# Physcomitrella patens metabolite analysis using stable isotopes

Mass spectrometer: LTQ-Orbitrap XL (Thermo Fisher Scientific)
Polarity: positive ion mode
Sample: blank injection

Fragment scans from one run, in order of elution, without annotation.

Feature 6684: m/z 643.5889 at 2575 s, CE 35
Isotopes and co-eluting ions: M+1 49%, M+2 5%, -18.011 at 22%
626.541,"100.0";
627.382,"48.7";
520.925,"28.2";
585.480,"28.0";
361.440,"25.1";
417.503,"23.7";
609.472,"23.2";
602.336,"22.6";
599.878,"20.2";
607.818,"19.7";
365.659,"19.6";
580.620,"18.9";
462.668,"18.6";
357.049,"18.3";
556.474,"17.9";
532.253,"17.1";
569.928,"16.8";
516.477,"16.4"

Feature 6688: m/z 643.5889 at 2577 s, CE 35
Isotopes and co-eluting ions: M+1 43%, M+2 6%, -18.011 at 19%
624.894,"100.0";
531.321,"42.5";
568.527,"36.4";
615.258,"26.2";
371.192,"25.4";
548.912,"24.2";
625.690,"15.4";
529.803,"14.2";
394.484,"13.4";
406.121,"12.5";
579.472,"12.0";
429.050,"11.8";
426.252,"11.2";
634.132,"10.9";
453.437,"10.7";
604.940,"10.7";
501.541,"10.2";
601.847,"9.8"

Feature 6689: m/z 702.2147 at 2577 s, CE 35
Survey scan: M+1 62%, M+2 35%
428.945,"100.0";
444.827,"72.6";
666.697,"54.4";
371.034,"46.1";
355.067,"36.0";
341.059,"25.2";
683.396,"22.7";
297.011,"20.1";
589.478,"19.4";
280.881,"17.9";
223.107,"16.1";
267.160,"16.1";
665.897,"12.5";
207.256,"9.1";
684.576,"7.0";
325.153,"5.6";
251.029,"3.6";
396.977,"3.3"

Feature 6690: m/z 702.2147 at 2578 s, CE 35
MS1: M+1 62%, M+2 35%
429.001,"100.0";
667.702,"64.2";
444.762,"59.8";
430.104,"48.9";
666.822,"46.3";
445.973,"44.7";
355.080,"31.3";
685.433,"30.7";
371.994,"27.9";
371.002,"25.6";
281.263,"23.9";
341.100,"22.7";
267.030,"17.5";
684.111,"14.7";
433.262,"12.3";
356.126,"11.1";
296.860,"10.8";
298.253,"10.4"

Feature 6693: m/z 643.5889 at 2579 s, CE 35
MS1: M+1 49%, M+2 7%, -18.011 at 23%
625.293,"100.0";
531.363,"36.7";
455.317,"24.9";
626.153,"20.1";
370.882,"16.4";
480.913,"16.0";
543.442,"15.5";
326.089,"15.3";
562.719,"15.3";
255.287,"15.1";
394.729,"15.0";
555.100,"12.8";
545.096,"12.7";
338.156,"12.1";
506.233,"12.1";
371.858,"11.7";
510.974,"10.9";
446.064,"10.0"

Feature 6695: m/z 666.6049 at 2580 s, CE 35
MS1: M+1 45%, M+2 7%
648.438,"100.0";
500.792,"61.7";
349.419,"36.0";
413.129,"30.0";
630.992,"29.7";
478.428,"27.1";
457.511,"26.9";
609.921,"26.0";
649.457,"25.2";
519.152,"23.2";
439.817,"23.0";
520.868,"21.0";
589.689,"16.4";
657.539,"15.5";
621.564,"14.5";
609.198,"14.3";
592.137,"14.1";
425.393,"14.1"

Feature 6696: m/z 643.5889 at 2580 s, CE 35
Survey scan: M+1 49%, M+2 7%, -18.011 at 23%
626.292,"100.0";
602.749,"75.8";
532.590,"51.9";
627.008,"39.3";
609.394,"33.4";
459.421,"31.8";
595.327,"27.8";
383.777,"24.3";
580.298,"23.3";
377.265,"22.6";
577.257,"20.9";
627.727,"19.0";
582.608,"17.4";
581.221,"16.4";
279.256,"15.7";
612.759,"14.8";
587.156,"14.6";
536.014,"14.6"

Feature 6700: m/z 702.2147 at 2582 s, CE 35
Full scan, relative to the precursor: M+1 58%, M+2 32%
428.992,"100.0";
445.082,"50.6";
666.776,"49.1";
370.931,"46.3";
341.100,"29.6";
589.422,"23.4";
665.966,"22.9";
355.148,"21.7";
444.422,"15.8";
684.287,"13.8";
281.194,"13.7";
518.995,"13.4";
267.105,"13.3";
683.589,"12.3";
223.152,"11.2";
296.979,"10.3";
207.207,"8.0";
502.972,"5.9"

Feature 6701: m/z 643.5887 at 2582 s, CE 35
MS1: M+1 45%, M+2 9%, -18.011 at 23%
625.548,"100.0";
531.531,"96.5";
607.528,"63.8";
597.338,"52.8";
429.925,"50.9";
543.088,"47.1";
356.015,"44.5";
585.434,"37.8";
455.362,"33.6";
445.171,"32.3";
572.346,"31.7";
365.411,"26.7";
569.778,"24.5";
483.358,"22.4";
416.386,"22.3";
624.668,"21.9";
626.445,"21.8";
472.505,"21.2"

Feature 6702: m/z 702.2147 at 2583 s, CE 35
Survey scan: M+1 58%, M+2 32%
428.961,"100.0";
666.841,"68.9";
430.068,"67.5";
444.853,"62.7";
667.626,"61.7";
445.962,"40.2";
684.736,"39.0";
372.043,"25.7";
355.013,"25.1";
590.701,"20.6";
356.098,"20.0";
371.179,"18.2";
267.228,"16.5";
341.094,"15.8";
223.144,"15.4";
503.331,"14.6";
519.271,"12.6";
342.224,"11.7"

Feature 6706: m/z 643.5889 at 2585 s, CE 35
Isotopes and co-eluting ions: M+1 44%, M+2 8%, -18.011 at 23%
625.313,"100.0";
626.290,"91.0";
531.370,"66.9";
559.596,"24.1";
371.867,"21.5";
607.745,"20.5";
599.232,"20.3";
465.355,"19.9";
331.319,"17.9";
602.194,"16.4";
545.406,"16.2";
413.210,"14.9";
568.072,"13.0";
553.473,"13.0";
434.826,"12.7";
572.662,"12.6";
445.661,"12.6";
497.228,"12.3"

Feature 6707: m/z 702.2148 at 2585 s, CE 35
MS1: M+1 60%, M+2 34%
429.046,"100.0";
444.927,"61.4";
666.378,"48.6";
371.025,"39.0";
341.001,"32.1";
354.951,"22.7";
281.106,"18.9";
683.376,"18.3";
267.127,"14.0";
223.118,"13.5";
589.329,"12.5";
667.195,"7.5";
649.909,"6.5";
296.953,"5.5";
685.267,"5.2";
207.059,"5.1";
620.325,"5.0";
641.118,"4.4"

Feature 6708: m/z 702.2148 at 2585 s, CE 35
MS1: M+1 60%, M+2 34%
446.063,"100.0";
430.050,"89.5";
667.055,"78.1";
355.111,"65.1";
428.954,"63.3";
370.741,"62.9";
667.781,"46.5";
444.889,"40.9";
371.900,"38.8";
684.575,"33.2";
342.095,"32.0";
341.198,"25.9";
281.158,"25.8";
685.463,"25.3";
590.269,"18.9";
356.171,"18.6";
267.150,"17.2";
207.015,"15.6"

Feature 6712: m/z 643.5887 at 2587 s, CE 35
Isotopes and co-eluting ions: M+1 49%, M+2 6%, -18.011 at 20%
625.564,"100.0";
531.204,"30.4";
585.524,"23.2";
340.987,"21.0";
579.806,"19.3";
267.231,"16.5";
372.238,"16.5";
611.694,"16.5";
537.274,"16.1";
529.550,"15.2";
590.681,"14.3";
265.265,"14.1";
469.443,"13.6";
626.393,"13.4";
416.340,"12.5";
576.245,"12.3";
577.062,"12.2";
443.375,"11.5"

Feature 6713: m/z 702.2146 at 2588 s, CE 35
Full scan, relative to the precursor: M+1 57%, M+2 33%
429.041,"100.0";
666.660,"51.4";
445.002,"40.5";
589.392,"35.6";
355.141,"33.3";
341.108,"33.2";
371.004,"31.2";
281.065,"17.9";
665.742,"13.2";
223.062,"10.9";
683.534,"10.3";
266.950,"10.3";
684.314,"8.3";
296.970,"7.7";
325.024,"6.8";
650.402,"6.3";
645.934,"5.9";
446.888,"5.4"

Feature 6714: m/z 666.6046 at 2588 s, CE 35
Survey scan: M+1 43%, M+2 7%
648.577,"100.0";
610.254,"88.6";
630.451,"50.7";
376.354,"33.7";
494.436,"23.7";
500.539,"22.6";
394.201,"22.3";
558.861,"21.9";
496.669,"20.3";
649.408,"19.0";
357.205,"17.7";
520.359,"17.4";
657.339,"17.0";
554.194,"16.7";
578.580,"16.4";
448.287,"16.1";
617.238,"15.9";
524.410,"15.7"

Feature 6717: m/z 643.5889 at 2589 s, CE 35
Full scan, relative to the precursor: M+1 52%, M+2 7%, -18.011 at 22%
625.449,"100.0";
531.376,"52.8";
544.734,"47.6";
626.247,"35.5";
552.733,"33.9";
523.489,"24.5";
624.217,"22.1";
540.567,"20.9";
598.008,"18.2";
525.794,"17.7";
612.278,"15.5";
608.514,"15.5";
562.104,"14.8";
594.285,"14.7";
463.341,"14.2";
397.384,"13.0";
484.444,"12.4";
321.371,"12.4"

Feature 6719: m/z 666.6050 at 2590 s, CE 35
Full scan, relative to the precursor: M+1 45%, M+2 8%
648.226,"100.0";
501.379,"99.0";
520.735,"96.6";
468.517,"55.1";
388.789,"45.5";
509.230,"45.2";
633.190,"41.1";
324.714,"40.7";
609.189,"39.6";
331.318,"38.0";
415.141,"36.8";
657.125,"36.8";
554.574,"35.4";
621.296,"34.9";
643.175,"32.5";
610.712,"31.8";
527.564,"29.5";
395.917,"26.3"

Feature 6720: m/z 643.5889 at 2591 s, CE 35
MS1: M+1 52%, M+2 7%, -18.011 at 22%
625.806,"100.0";
603.024,"71.1";
626.579,"70.5";
598.386,"61.7";
532.522,"61.2";
459.315,"56.1";
429.904,"47.5";
371.346,"43.1";
580.394,"39.0";
546.289,"33.8";
595.095,"24.8";
577.892,"24.1";
370.727,"22.7";
431.120,"22.6";
311.178,"20.8";
481.163,"19.5";
562.946,"18.9";
612.559,"18.3"

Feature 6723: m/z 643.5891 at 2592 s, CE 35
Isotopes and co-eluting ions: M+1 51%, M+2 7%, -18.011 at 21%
625.284,"100.0";
531.514,"51.4";
546.234,"40.2";
607.631,"39.5";
594.060,"32.7";
252.070,"30.5";
455.292,"28.7";
365.340,"28.3";
575.594,"26.0";
393.247,"25.7";
595.355,"18.0";
444.253,"17.7";
259.201,"17.2";
598.513,"16.8";
612.212,"16.2";
583.314,"13.7";
398.972,"13.3";
429.256,"12.5"

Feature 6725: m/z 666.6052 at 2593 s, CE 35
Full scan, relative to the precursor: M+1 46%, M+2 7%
648.525,"100.0";
649.630,"61.3";
625.193,"42.8";
560.128,"32.8";
492.448,"27.2";
634.479,"26.2";
501.242,"24.9";
480.227,"23.5";
413.442,"21.1";
575.272,"19.4";
631.076,"18.6";
617.388,"17.9";
642.482,"16.0";
553.175,"14.4";
460.289,"14.1";
567.169,"14.0";
336.122,"13.4";
388.335,"12.7"

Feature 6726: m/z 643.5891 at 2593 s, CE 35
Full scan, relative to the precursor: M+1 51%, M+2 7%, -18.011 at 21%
626.488,"100.0";
355.252,"50.0";
592.878,"48.6";
478.380,"46.0";
563.135,"37.6";
608.386,"36.1";
585.207,"35.4";
447.100,"34.1";
580.773,"30.7";
602.806,"28.9";
519.234,"26.9";
297.338,"25.9";
598.057,"25.8";
627.844,"25.2";
591.349,"24.7";
620.796,"23.2";
532.437,"22.9";
531.771,"22.4"

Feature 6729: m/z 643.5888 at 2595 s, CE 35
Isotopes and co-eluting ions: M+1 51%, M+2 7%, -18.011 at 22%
625.343,"100.0";
531.444,"30.1";
624.572,"29.8";
549.319,"17.4";
519.812,"13.2";
487.428,"12.5";
613.210,"12.4";
235.168,"11.7";
545.008,"11.1";
576.639,"10.7";
348.346,"9.9";
397.315,"7.8";
307.889,"7.6";
518.011,"7.3";
341.089,"7.3";
502.898,"7.1";
568.846,"6.9";
410.970,"6.8"

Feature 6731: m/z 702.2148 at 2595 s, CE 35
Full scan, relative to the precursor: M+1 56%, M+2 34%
428.933,"100.0";
444.905,"51.0";
355.160,"46.6";
666.207,"45.0";
371.018,"44.4";
666.888,"28.3";
341.151,"26.8";
281.145,"16.7";
684.100,"13.6";
589.440,"13.2";
296.950,"11.9";
223.157,"11.0";
683.172,"9.7";
267.181,"9.4";
325.092,"4.2";
251.117,"4.1";
639.751,"2.9";
651.873,"2.9"

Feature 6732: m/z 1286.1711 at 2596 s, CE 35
1236.240,"100.0";
1268.573,"63.8";
511.269,"14.2"

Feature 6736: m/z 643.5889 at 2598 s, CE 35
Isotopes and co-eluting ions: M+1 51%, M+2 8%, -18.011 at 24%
625.380,"100.0";
531.195,"67.8";
633.787,"58.0";
624.426,"55.9";
623.424,"31.5";
611.570,"30.0";
541.230,"26.3";
519.812,"21.3";
626.544,"19.5";
597.307,"19.0";
397.209,"18.7";
389.684,"17.5";
411.345,"16.6";
446.151,"16.4";
415.170,"16.2";
255.113,"15.5";
398.455,"14.8";
355.823,"14.5"

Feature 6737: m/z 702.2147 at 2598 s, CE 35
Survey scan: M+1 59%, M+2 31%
429.040,"100.0";
666.418,"73.1";
444.901,"69.8";
341.118,"43.9";
355.107,"40.5";
370.906,"40.4";
589.478,"36.0";
683.394,"28.1";
281.047,"26.2";
267.184,"21.4";
684.224,"16.9";
296.860,"12.8";
223.059,"11.9";
207.146,"7.8";
248.903,"7.6";
518.766,"6.3";
265.152,"5.4";
624.886,"4.4"

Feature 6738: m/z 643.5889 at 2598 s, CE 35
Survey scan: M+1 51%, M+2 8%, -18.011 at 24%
626.807,"100.0";
353.652,"38.0";
606.186,"35.3";
357.051,"33.9";
585.305,"32.4";
595.523,"23.8";
603.392,"18.5";
525.529,"16.7";
597.010,"16.3";
413.416,"15.3";
580.432,"14.2";
532.459,"14.1";
548.003,"13.5";
582.394,"13.3";
316.152,"13.1";
598.453,"12.5";
293.027,"12.1";
609.377,"11.7"

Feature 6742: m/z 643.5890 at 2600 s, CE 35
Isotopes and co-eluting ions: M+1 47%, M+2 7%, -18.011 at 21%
625.331,"100.0";
531.449,"50.7";
513.347,"38.3";
593.474,"35.3";
579.479,"34.2";
527.385,"32.2";
572.836,"29.6";
310.981,"26.5";
626.567,"24.6";
553.095,"23.9";
583.432,"20.1";
486.495,"19.8";
462.049,"19.2";
634.580,"18.6";
530.226,"15.1";
601.747,"13.5";
375.720,"12.1";
411.445,"11.4"

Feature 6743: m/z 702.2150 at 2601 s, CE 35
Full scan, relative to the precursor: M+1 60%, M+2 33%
429.047,"100.0";
666.368,"71.6";
444.953,"64.3";
370.883,"47.1";
355.181,"37.5";
340.985,"31.0";
589.461,"26.2";
281.173,"21.8";
683.669,"21.7";
267.099,"17.0";
296.898,"12.5";
684.704,"11.0";
249.068,"9.2";
207.125,"8.5";
223.131,"8.2";
251.023,"7.8";
518.617,"6.2";
621.796,"6.0"

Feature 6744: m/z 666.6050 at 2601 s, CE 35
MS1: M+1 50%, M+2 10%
646.887,"100.0";
648.309,"87.9";
630.387,"75.0";
568.578,"67.6";
554.601,"65.8";
599.607,"65.8";
635.205,"65.4";
642.595,"58.7";
656.991,"53.5";
499.742,"53.5";
598.902,"47.0";
625.378,"44.1";
623.712,"39.9";
603.014,"38.0";
649.425,"37.7";
609.744,"35.2";
581.023,"35.0";
651.642,"33.0"

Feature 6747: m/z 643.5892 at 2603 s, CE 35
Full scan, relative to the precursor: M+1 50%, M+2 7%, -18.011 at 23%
625.534,"100.0";
531.687,"88.0";
531.071,"75.0";
545.363,"62.7";
578.648,"37.5";
624.408,"33.8";
607.531,"33.0";
626.466,"32.0";
509.301,"30.7";
608.760,"28.0";
392.815,"27.8";
582.548,"27.8";
576.820,"24.5";
406.846,"24.0";
569.665,"23.8";
452.354,"23.3";
327.182,"22.2";
497.240,"22.1"

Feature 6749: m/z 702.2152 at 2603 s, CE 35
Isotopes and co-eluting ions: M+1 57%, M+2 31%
429.049,"100.0";
444.931,"69.6";
666.702,"57.3";
370.987,"36.7";
355.103,"29.5";
683.501,"28.2";
341.119,"26.9";
267.044,"24.5";
589.422,"20.5";
281.054,"16.9";
666.062,"12.0";
222.918,"10.3";
684.433,"5.7";
640.940,"4.5";
518.744,"4.4";
502.962,"4.1";
477.451,"3.7";
650.142,"3.7"

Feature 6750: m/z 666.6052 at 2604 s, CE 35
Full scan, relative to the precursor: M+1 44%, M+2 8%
650.883,"100.0";
648.646,"95.2";
648.038,"74.5";
621.204,"66.7";
656.901,"64.0";
616.790,"45.8";
641.970,"36.1";
611.081,"34.1";
567.773,"34.0";
608.678,"33.9";
554.375,"33.5";
625.195,"33.4";
645.518,"32.5";
609.333,"31.9";
610.442,"28.4";
649.560,"27.7";
638.221,"24.9";
631.955,"24.5"

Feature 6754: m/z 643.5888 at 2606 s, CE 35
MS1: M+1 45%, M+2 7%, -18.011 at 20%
625.189,"100.0";
626.044,"83.0";
531.311,"74.6";
427.377,"47.5";
537.475,"28.6";
315.074,"27.1";
592.849,"26.4";
298.073,"23.4";
496.682,"20.3";
634.636,"20.2";
563.439,"19.5";
598.421,"19.2";
608.313,"16.7";
414.805,"16.5";
590.259,"16.0";
545.368,"15.0";
338.137,"13.3";
556.682,"11.0"

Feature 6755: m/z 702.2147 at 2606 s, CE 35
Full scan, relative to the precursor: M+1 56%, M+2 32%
429.032,"100.0";
370.901,"54.2";
444.970,"54.1";
666.213,"46.5";
341.076,"31.8";
355.022,"29.9";
666.859,"26.5";
589.474,"26.4";
296.924,"15.7";
267.145,"13.1";
223.130,"12.0";
682.953,"8.0";
650.584,"7.9";
684.371,"7.7";
281.085,"6.7";
314.259,"5.8";
325.038,"5.0";
251.088,"4.7"

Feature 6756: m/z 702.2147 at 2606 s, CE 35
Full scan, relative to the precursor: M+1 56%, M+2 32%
429.082,"100.0";
429.976,"86.6";
667.149,"69.2";
445.992,"64.6";
445.003,"60.1";
354.971,"56.2";
356.086,"47.4";
370.880,"34.0";
685.281,"33.1";
371.995,"30.6";
684.219,"25.6";
667.931,"25.1";
297.133,"23.9";
341.169,"23.7";
590.564,"17.7";
282.060,"16.3";
207.015,"13.9";
659.717,"12.1"

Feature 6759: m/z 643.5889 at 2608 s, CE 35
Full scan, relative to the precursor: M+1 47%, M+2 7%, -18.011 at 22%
531.269,"100.0";
625.306,"96.5";
626.454,"38.2";
583.668,"31.2";
545.461,"25.6";
429.223,"21.9";
473.444,"21.5";
208.242,"21.1";
534.447,"19.4";
624.677,"18.3";
569.416,"18.1";
615.385,"16.2";
619.993,"14.5";
276.235,"14.3";
608.658,"14.2";
335.262,"13.7";
393.336,"13.2";
365.063,"12.8"

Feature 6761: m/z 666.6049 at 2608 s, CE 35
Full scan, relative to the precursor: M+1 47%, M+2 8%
620.040,"100.0";
648.320,"76.0";
499.871,"65.9";
610.123,"51.7";
570.220,"42.7";
413.164,"38.4";
649.472,"35.2";
603.839,"29.7";
531.359,"25.4";
605.056,"25.1";
625.530,"24.7";
634.558,"24.2";
613.596,"22.7";
545.860,"21.9";
525.547,"20.3";
623.612,"19.3";
506.321,"18.2";
624.582,"17.1"

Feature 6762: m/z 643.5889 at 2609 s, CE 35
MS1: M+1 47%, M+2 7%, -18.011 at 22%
626.570,"100.0";
627.587,"37.6";
609.135,"35.7";
295.026,"33.4";
594.842,"28.3";
535.072,"28.3";
390.403,"25.0";
580.302,"23.6";
253.247,"21.0";
486.533,"20.6";
423.307,"20.2";
600.077,"18.0";
503.335,"18.0";
408.669,"15.8";
556.602,"14.1";
443.951,"12.5";
371.430,"12.3";
226.110,"10.8"

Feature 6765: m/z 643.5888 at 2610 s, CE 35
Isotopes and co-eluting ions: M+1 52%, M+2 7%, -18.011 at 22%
625.401,"100.0";
531.432,"79.1";
372.242,"47.9";
594.231,"33.7";
355.419,"33.2";
612.435,"30.4";
624.604,"27.9";
536.611,"25.7";
527.694,"25.2";
626.564,"24.3";
609.478,"20.4";
453.935,"19.8";
370.975,"19.5";
350.945,"17.7";
374.361,"17.4";
471.400,"17.1";
584.455,"15.0";
580.448,"14.1"

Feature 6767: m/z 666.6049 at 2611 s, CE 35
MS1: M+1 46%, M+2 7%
648.294,"100.0";
620.213,"95.0";
624.644,"80.0";
631.007,"67.4";
585.056,"59.6";
610.634,"59.3";
651.804,"57.0";
609.591,"55.9";
634.392,"53.8";
291.144,"40.4";
625.677,"38.0";
642.578,"37.1";
603.108,"30.1";
615.126,"30.0";
650.332,"27.5";
453.328,"26.9";
561.406,"25.8";
498.517,"24.6"

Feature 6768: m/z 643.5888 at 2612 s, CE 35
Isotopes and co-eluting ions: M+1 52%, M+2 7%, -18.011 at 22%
626.799,"100.0";
539.748,"41.2";
608.594,"34.7";
357.404,"29.4";
322.143,"27.1";
521.219,"25.4";
577.360,"23.6";
563.203,"20.3";
449.155,"20.1";
598.522,"17.1";
203.050,"15.6";
625.700,"14.9";
595.049,"14.9";
601.939,"13.9";
556.615,"13.9";
628.369,"13.8";
605.834,"12.6";
517.193,"12.2"

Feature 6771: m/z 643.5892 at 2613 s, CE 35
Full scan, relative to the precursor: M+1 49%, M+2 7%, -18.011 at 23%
625.296,"100.0";
531.423,"47.0";
372.035,"35.0";
545.378,"28.3";
598.946,"16.0";
583.246,"15.7";
563.378,"14.7";
584.476,"14.7";
365.202,"12.5";
390.910,"12.3";
616.592,"11.4";
399.362,"11.3";
608.091,"10.5";
461.316,"9.9";
283.184,"9.6";
609.034,"8.8";
270.965,"8.6";
602.049,"8.6"

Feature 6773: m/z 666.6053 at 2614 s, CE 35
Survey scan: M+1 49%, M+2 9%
648.347,"100.0";
649.355,"44.3";
634.961,"20.6";
500.394,"20.5";
638.529,"19.3";
583.221,"14.0";
585.184,"13.3";
307.281,"11.6";
550.189,"11.4";
622.595,"11.3";
620.515,"10.8";
568.273,"10.7";
567.645,"9.8";
551.119,"8.4";
532.474,"8.1";
628.026,"8.0";
535.819,"7.1";
609.405,"6.5"

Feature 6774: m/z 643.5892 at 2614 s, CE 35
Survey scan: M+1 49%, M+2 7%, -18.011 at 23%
609.065,"100.0";
459.025,"74.2";
370.204,"62.1";
626.371,"61.2";
268.074,"39.6";
521.353,"39.0";
532.397,"36.7";
598.006,"33.5";
582.300,"31.4";
531.482,"30.0";
607.122,"24.9";
351.217,"23.7";
581.051,"23.7";
626.995,"23.2";
227.243,"21.9";
374.741,"21.8";
553.345,"21.3";
327.076,"20.9"

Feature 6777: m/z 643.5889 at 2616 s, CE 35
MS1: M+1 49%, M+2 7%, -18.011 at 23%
625.362,"100.0";
527.271,"83.5";
425.113,"63.5";
530.982,"55.9";
446.041,"52.5";
471.704,"44.4";
609.402,"43.6";
467.163,"40.1";
386.333,"35.6";
513.124,"34.9";
537.380,"34.2";
502.201,"29.6";
300.203,"29.1";
352.387,"28.6";
531.652,"28.5";
545.647,"25.5";
583.491,"23.8";
251.301,"21.9"

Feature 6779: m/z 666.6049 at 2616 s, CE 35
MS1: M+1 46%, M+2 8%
648.619,"100.0";
501.363,"45.6";
599.520,"44.1";
632.246,"42.6";
606.111,"33.4";
551.637,"29.6";
649.270,"29.3";
620.430,"22.1";
465.402,"21.9";
646.963,"21.4";
623.731,"21.1";
494.463,"19.1";
438.442,"18.6";
504.456,"18.1";
579.522,"16.2";
635.426,"14.6";
634.398,"13.5";
300.898,"12.0"

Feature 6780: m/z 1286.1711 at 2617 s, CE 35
1253.725,"100.0";
903.823,"94.8"

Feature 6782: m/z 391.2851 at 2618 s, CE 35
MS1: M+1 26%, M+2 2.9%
149.066,"100.0";
278.949,"31.1";
167.000,"23.6";
260.307,"12.4";
278.247,"3.4"

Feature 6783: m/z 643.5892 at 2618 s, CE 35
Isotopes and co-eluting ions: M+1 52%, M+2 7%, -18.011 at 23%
625.478,"100.0";
453.111,"27.9";
463.475,"26.7";
529.487,"20.5";
594.386,"20.2";
371.826,"19.8";
531.651,"19.0";
608.804,"17.5";
389.197,"16.1";
576.387,"15.3";
439.054,"14.1";
383.174,"12.4";
611.248,"12.3";
332.651,"12.2";
503.591,"11.9";
429.938,"11.7";
600.218,"11.7";
602.134,"10.8"

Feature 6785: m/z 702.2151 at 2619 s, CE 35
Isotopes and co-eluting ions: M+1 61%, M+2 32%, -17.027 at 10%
429.002,"100.0";
444.942,"87.1";
666.629,"58.3";
370.994,"52.4";
341.121,"36.0";
355.039,"32.6";
683.549,"28.2";
589.453,"25.5";
297.043,"21.3";
666.012,"21.0";
267.193,"17.7";
281.098,"15.2";
222.935,"12.7";
284.879,"8.2";
665.221,"8.1";
518.855,"8.0";
298.926,"7.8";
433.224,"7.2"

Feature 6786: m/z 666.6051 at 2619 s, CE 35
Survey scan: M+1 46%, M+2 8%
648.392,"100.0";
649.767,"44.3";
646.372,"43.6";
410.407,"35.0";
537.290,"30.9";
634.452,"28.9";
602.612,"27.1";
554.324,"26.3";
408.166,"26.0";
617.659,"24.7";
499.338,"24.4";
520.399,"23.2";
630.705,"21.9";
613.787,"21.6";
592.456,"13.0";
477.482,"12.8";
369.290,"12.6";
606.229,"12.5"

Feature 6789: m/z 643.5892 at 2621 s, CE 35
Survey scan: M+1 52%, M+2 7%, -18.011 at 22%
625.665,"100.0";
625.030,"65.1";
425.393,"39.3";
531.530,"38.8";
597.340,"37.4";
495.271,"28.3";
223.144,"28.2";
580.224,"26.1";
358.745,"24.4";
373.445,"22.9";
385.393,"20.7";
238.958,"19.3";
606.946,"17.6";
391.195,"16.8";
409.847,"15.7";
421.654,"14.6";
552.832,"14.0";
585.772,"13.5"

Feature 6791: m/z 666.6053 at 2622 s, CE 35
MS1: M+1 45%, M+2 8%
610.532,"100.0";
648.183,"78.6";
519.932,"43.8";
631.100,"40.4";
651.513,"35.1";
500.271,"31.9";
581.623,"30.5";
253.178,"28.9";
515.446,"28.8";
625.187,"28.0";
345.256,"24.4";
599.347,"23.7";
523.227,"22.4";
598.258,"22.1";
278.194,"21.7";
627.798,"19.6";
313.294,"18.8";
612.877,"18.5"

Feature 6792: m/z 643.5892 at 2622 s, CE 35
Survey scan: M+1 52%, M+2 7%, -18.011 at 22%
609.254,"100.0";
626.161,"92.5";
626.922,"80.4";
608.476,"60.9";
635.866,"55.3";
610.517,"51.4";
589.147,"48.8";
459.288,"46.9";
627.649,"44.3";
573.062,"41.3";
570.450,"37.5";
370.851,"36.8";
483.397,"36.0";
565.692,"34.0";
222.912,"31.7";
486.142,"29.2";
601.579,"26.5";
454.530,"26.3"

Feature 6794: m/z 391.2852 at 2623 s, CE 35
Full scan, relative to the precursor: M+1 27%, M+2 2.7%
149.060,"100.0";
278.826,"34.6";
167.022,"21.6";
260.274,"12.5";
369.660,"3.4";
370.959,"2.1"

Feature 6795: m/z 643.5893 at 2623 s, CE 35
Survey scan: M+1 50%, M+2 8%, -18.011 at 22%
625.490,"100.0";
531.365,"95.2";
497.346,"43.4";
370.965,"40.9";
583.356,"34.3";
195.102,"30.5";
511.475,"26.9";
586.052,"21.4";
525.484,"14.4";
585.090,"14.2";
610.161,"14.1";
513.270,"13.7";
613.612,"13.5";
473.774,"12.9";
324.359,"12.2";
471.365,"11.2";
276.265,"11.2";
608.893,"11.1"

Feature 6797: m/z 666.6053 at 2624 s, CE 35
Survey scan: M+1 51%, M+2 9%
620.390,"100.0";
648.383,"72.7";
643.589,"56.6";
649.170,"55.3";
625.502,"38.8";
638.071,"37.7";
423.055,"36.7";
647.251,"36.1";
289.981,"31.5";
470.030,"31.2";
296.823,"27.8";
610.246,"26.0";
611.685,"25.4";
250.204,"25.4";
593.512,"24.3";
552.344,"23.7";
582.303,"23.7";
631.152,"22.9"

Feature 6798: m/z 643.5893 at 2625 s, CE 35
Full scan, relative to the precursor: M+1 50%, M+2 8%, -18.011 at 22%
625.877,"100.0";
626.567,"85.3";
627.656,"59.4";
609.387,"41.3";
371.261,"34.5";
629.516,"33.4";
532.390,"33.0";
400.346,"30.8";
613.468,"29.5";
453.364,"24.1";
332.157,"23.8";
469.212,"23.4";
636.214,"20.6";
411.085,"19.9";
565.771,"19.0";
441.431,"17.9";
560.163,"17.8";
353.221,"17.4"
